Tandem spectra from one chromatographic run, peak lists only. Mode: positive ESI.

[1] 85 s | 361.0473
Very strong (>70%) at m/z 333.052.
Medium (10-30%) at m/z 224.852 209.000.
Weak (<10%) at m/z 227.011 111.054 288.814 113.089.

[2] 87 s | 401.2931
Very strong (>70%) at m/z 74.097.
Strong (30-70%) at m/z 359.071.
Medium (10-30%) at m/z 183.162 341.060.
Weak (<10%) at m/z 303.340 393.770 351.273.

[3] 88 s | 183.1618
Very strong (>70%) at m/z 74.097.
Medium (10-30%) at m/z 155.975 113.964 57.071 131.974.
Weak (<10%) at m/z 160.060 132.959 107.049 140.982 177.956 116.966 102.949.

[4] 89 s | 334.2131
Very strong (>70%) at m/z 74.097.
Medium (10-30%) at m/z 197.128 57.070 303.320.

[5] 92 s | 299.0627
Very strong (>70%) at m/z 299.061.
Strong (30-70%) at m/z 84.960 219.099.
Medium (10-30%) at m/z 283.029 285.027.
Weak (<10%) at m/z 266.999 276.121 271.096 73.047 281.053 125.848.

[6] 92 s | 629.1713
Very strong (>70%) at m/z 359.072.
Medium (10-30%) at m/z 341.061 369.058 601.173.
Weak (<10%) at m/z 303.326 301.207 52.914 103.961.

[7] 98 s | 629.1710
Very strong (>70%) at m/z 359.071.
Strong (30-70%) at m/z 217.765.
Medium (10-30%) at m/z 341.061 369.058 601.174.
Weak (<10%) at m/z 217.792 323.049 235.020 204.998 303.345 95.942 384.104.

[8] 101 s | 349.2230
Very strong (>70%) at m/z 74.097.
Strong (30-70%) at m/z 219.919.
Medium (10-30%) at m/z 57.070.
Weak (<10%) at m/z 303.322 259.107 216.862.

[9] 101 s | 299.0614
Very strong (>70%) at m/z 299.061.
Medium (10-30%) at m/z 283.030 224.871 285.027.
Weak (<10%) at m/z 91.057 224.847 266.999 281.049 228.932 79.965 220.877 114.993.

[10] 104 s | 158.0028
Very strong (>70%) at m/z 125.003.
Strong (30-70%) at m/z 97.008.
Medium (10-30%) at m/z 106.992.
Weak (<10%) at m/z 78.997 72.081 113.060 130.065 95.050.

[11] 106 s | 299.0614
Very strong (>70%) at m/z 299.061.
Medium (10-30%) at m/z 220.023 283.029 219.998 285.027.
Weak (<10%) at m/z 74.097 266.998 91.058 296.931 181.232.

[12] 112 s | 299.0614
Very strong (>70%) at m/z 299.061.
Medium (10-30%) at m/z 283.029 287.081.
Weak (<10%) at m/z 269.070 188.049 197.086 241.076 285.026 94.856.

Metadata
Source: Bacillus subtilis
Instrument: Q Exactive HF
Preparation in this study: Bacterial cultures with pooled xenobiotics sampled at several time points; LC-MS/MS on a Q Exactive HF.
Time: time point 0
Method: Q Exactive HF
Title: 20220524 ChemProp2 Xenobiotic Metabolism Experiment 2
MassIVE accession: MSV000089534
